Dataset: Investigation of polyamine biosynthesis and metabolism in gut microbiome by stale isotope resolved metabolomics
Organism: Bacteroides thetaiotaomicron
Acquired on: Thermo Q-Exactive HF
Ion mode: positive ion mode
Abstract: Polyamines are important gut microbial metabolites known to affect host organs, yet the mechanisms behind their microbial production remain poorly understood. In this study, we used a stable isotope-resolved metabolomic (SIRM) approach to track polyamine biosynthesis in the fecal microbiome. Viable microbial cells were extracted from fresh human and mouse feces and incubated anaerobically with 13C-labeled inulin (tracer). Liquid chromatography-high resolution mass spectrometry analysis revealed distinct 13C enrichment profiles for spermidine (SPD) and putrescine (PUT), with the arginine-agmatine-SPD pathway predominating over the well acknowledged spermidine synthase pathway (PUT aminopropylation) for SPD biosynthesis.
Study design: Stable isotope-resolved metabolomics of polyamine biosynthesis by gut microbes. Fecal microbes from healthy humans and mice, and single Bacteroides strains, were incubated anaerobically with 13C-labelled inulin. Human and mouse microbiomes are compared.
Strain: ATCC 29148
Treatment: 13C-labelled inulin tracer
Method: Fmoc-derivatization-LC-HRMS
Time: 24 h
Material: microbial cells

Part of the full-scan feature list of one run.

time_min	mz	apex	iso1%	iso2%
11.80	572.2023	3.1e6	-	-
11.80	124.0871	1.3e6	-	-
11.83	182.0813	4.8e6	-	-
11.83	360.1593	3.2e6	24	-
11.83	427.1658	2.7e6	-	-
11.83	85.0766	1.6e6	-	-
11.83	118.0654	1.3e6	-	-
11.83	533.1813	1.1e6	-	-
11.83	540.4265	1.1e6	-	-
11.83	103.0546	1.1e6	-	-
11.83	358.3676	1.1e6	-	-
11.83	439.3571	9.3e5	-	-
11.83	339.3452	9.0e5	-	-
11.88	172.1332	2.4e6	13	-
11.88	153.0911	1.3e6	-	-
11.88	135.0805	1.2e6	-	-
11.89	98.5125	5.7e6	-	-
11.89	144.9822	5.5e6	-	-
11.89	554.4414	4.3e6	35	11
11.89	170.1176	4.1e6	11	-
11.89	352.3394	3.2e6	28	-
11.89	114.0916	2.1e6	-	-
11.89	455.3523	1.1e6	-	-
11.89	278.2478	1.0e6	-	-
11.89	286.2740	8.8e5	-	-
11.90	338.3417	3.4e6	-	-
11.90	129.1022	2.4e6	-	-
11.90	508.3417	1.3e6	49	-
11.90	85.0766	1.3e6	-	-
11.90	352.3572	1.2e6	22	-
11.90	449.3416	1.1e6	41	-
11.90	109.1015	1.0e6	-	-
11.91	328.2635	2.9e6	25	-
11.92	457.3679	8.9e5	38	-
11.93	299.2581	2.5e6	-	-
11.95	293.1067	3.3e6	-	-
11.95	111.0205	3.2e6	-	-
11.95	101.0795	1.6e6	-	-
11.96	586.2178	2.9e6	-	-
11.96	234.1278	2.1e6	-	-
11.96	565.2886	1.8e6	-	-
11.96	610.2366	1.2e6	45	-
11.96	566.2317	1.1e6	58	-
11.97	304.8705	1.5e6	-	-
11.98	124.0871	2.6e6	-	-
11.98	83.0610	2.4e6	-	-
11.98	81.0454	8.6e5	-	-
11.99	110.0716	2.0e6	-	-
11.99	547.9859	9.0e5	41	-
11.99	547.1803	9.0e5	-	-
12.00	301.0927	1.8e6	-	-
12.02	590.3018	6.2e6	41	-
12.02	631.3280	3.4e6	50	19
12.02	195.0806	9.7e5	-	-
12.03	136.8117	1.9e6	-	-
12.03	136.8151	1.8e6	-	-
12.03	847.3450	1.6e6	-	-
12.03	848.8464	1.3e6	-	-
12.04	98.5125	5.8e6	-	-
12.04	112.0760	2.9e6	-	-
12.04	327.1976	1.4e6	-	-
12.04	293.6084	1.3e6	39	-
12.05	574.2204	1.3e6	99	-
12.05	548.2221	1.1e6	-	-
12.06	547.2975	5.0e6	51	-
12.06	124.0871	3.1e6	-	-
12.06	85.0766	3.0e6	-	-
12.06	847.8460	2.2e6	77	-
12.06	839.3587	1.7e6	90	-
12.06	423.0995	1.4e6	31	61
12.06	857.5644	1.4e6	64	26
12.06	547.3501	8.9e5	-	-
12.07	173.0922	5.0e6	-	-
12.07	592.3166	4.3e6	46	-
12.07	564.2855	4.0e6	-	-
12.07	172.1332	2.0e6	-	-
12.07	575.2189	1.3e6	-	-
12.07	550.9835	1.2e6	-	-
12.07	109.1015	9.3e5	-	-
12.08	86.0970	3.1e6	7	-
12.08	450.4304	1.7e6	-	-
12.08	543.5701	1.3e6	-	-
12.08	649.3393	1.2e6	-	-
12.09	548.2120	2.0e6	-	-
12.09	849.3465	9.8e5	-	-
12.10	99.5316	1.1e6	-	-
12.11	124.0872	4.1e6	-	-
12.11	85.0766	2.8e6	-	-
12.11	83.0610	2.6e6	-	-
12.11	304.8723	1.9e6	-	-
12.11	99.0557	8.5e5	-	-
12.11	587.2189	8.3e5	-	-
12.11	85.0402	7.9e5	-	-
12.12	526.5190	1.3e6	-	-
12.16	383.3309	1.5e6	37	-
12.17	217.1951	1.3e6	-	-
12.17	203.1796	1.0e6	21	-
12.17	207.1745	9.5e5	-	-
12.17	221.1901	9.5e5	-	-
12.18	571.2480	2.3e6	-	-
12.18	405.3514	1.4e6	34	-
12.18	219.1743	1.1e6	-	-
12.18	482.3988	8.6e5	-	-
12.18	189.1639	8.6e5	-	-
12.18	233.1901	8.1e5	-	-
12.18	310.7082	8.0e5	41	-
12.19	85.0766	3.6e6	-	-
12.19	83.0610	2.8e6	-	-
12.19	124.0871	2.7e6	-	-
12.19	122.0715	8.2e5	-	-
12.20	110.0716	1.8e6	-	-
12.20	97.0765	8.1e5	-	-
12.21	585.2147	7.6e6	-	-
12.21	387.1380	2.9e6	29	-
12.21	247.2056	8.7e5	-	-
12.22	98.5125	4.3e6	-	-
12.24	547.2193	2.8e6	26	-
12.24	449.3410	1.8e6	37	-
12.24	278.2479	1.1e6	-	-
12.24	547.9875	8.8e5	41	-
12.26	547.2088	3.0e6	-	-
12.27	85.0766	7.9e6	-	-
12.27	124.0871	4.1e6	-	-
12.27	110.0716	2.9e6	-	-
12.27	87.0922	1.9e6	-	-
12.27	101.0714	1.7e6	-	-
12.27	97.0765	1.7e6	-	-
12.27	128.1184	1.3e6	-	-
12.28	111.0920	1.9e6	-	-
12.28	126.1027	1.6e6	-	-
12.28	112.0873	1.4e6	-	-
12.28	269.1383	1.3e6	-	-
12.28	157.0133	1.0e6	-	-
12.28	153.1135	8.9e5	-	-
12.28	281.2479	8.4e5	-	-
12.29	361.2220	6.4e6	21	5
12.29	273.0968	3.4e6	17	-
12.29	259.1540	2.1e6	24	-
12.29	299.2582	1.9e6	24	-
12.29	139.0026	1.7e6	-	-
12.29	185.0809	1.4e6	-	-
12.29	111.0080	1.1e6	-	-
12.29	352.3573	9.6e5	-	-
12.30	217.0343	1.4e6	-	-
12.30	456.1674	7.7e5	-	-
12.31	441.1885	5.6e6	21	7
12.31	124.0871	4.8e6	-	-
12.31	827.4394	2.4e6	42	13
12.31	81.0453	1.3e6	-	-
12.31	129.0184	1.1e6	-	-
12.32	213.0757	1.4e6	14	-
12.33	547.1942	8.3e5	-	-
12.34	403.1332	1.1e6	30	-
12.35	448.2903	3.4e6	27	-
12.35	338.3417	3.1e6	25	-
12.35	83.0609	3.0e6	-	-
12.35	265.1587	9.8e5	-	-
12.35	446.2751	8.5e5	-	-
12.36	344.3159	1.9e6	19	-
12.36	122.0713	1.5e6	-	-
12.36	545.2435	1.4e6	43	-
12.36	179.0813	1.1e6	-	-
12.37	85.0766	5.6e6	-	-
12.37	110.0716	3.4e6	-	-
12.37	123.0793	2.9e6	-	-
12.37	97.0765	2.4e6	-	-
12.37	81.0453	1.5e6	-	-
12.37	99.0557	1.5e6	-	-
12.37	140.0819	1.5e6	-	-
12.37	85.0402	9.7e5	-	-
12.37	82.0531	9.0e5	-	-
12.38	207.1592	1.2e6	-	-
12.41	319.2996	1.0e6	-	-
12.41	242.2114	7.8e5	-	-
12.42	133.1013	1.6e6	-	-
12.42	189.1122	1.4e6	11	-
12.43	523.2456	5.9e6	32	-
12.43	337.2008	3.1e6	21	10
12.43	530.3474	1.4e6	-	-
12.43	304.8727	9.1e5	-	-
12.43	91.0547	9.1e5	-	-
12.43	149.0961	8.8e5	-	-
12.44	129.1024	7.6e6	-	-
12.44	199.1693	2.5e6	15	-
12.44	111.1171	1.7e6	-	-
12.44	166.0863	1.5e6	-	-
12.44	127.0755	8.2e5	-	-
12.45	122.0714	1.6e6	-	-
12.45	587.3691	1.1e6	33	-
12.45	140.0819	1.1e6	-	-
12.45	81.0453	1.0e6	-	-
12.45	99.0557	9.6e5	-	-
12.45	569.3572	9.2e5	-	-
12.45	113.0712	7.9e5	-	-
12.45	293.2110	7.9e5	-	-
12.45	284.2768	7.8e5	-	-
12.46	528.3320	3.7e6	37	-
12.46	111.0205	3.5e6	-	-
12.46	105.0703	1.5e6	-	-
12.46	163.0978	1.1e6	-	-
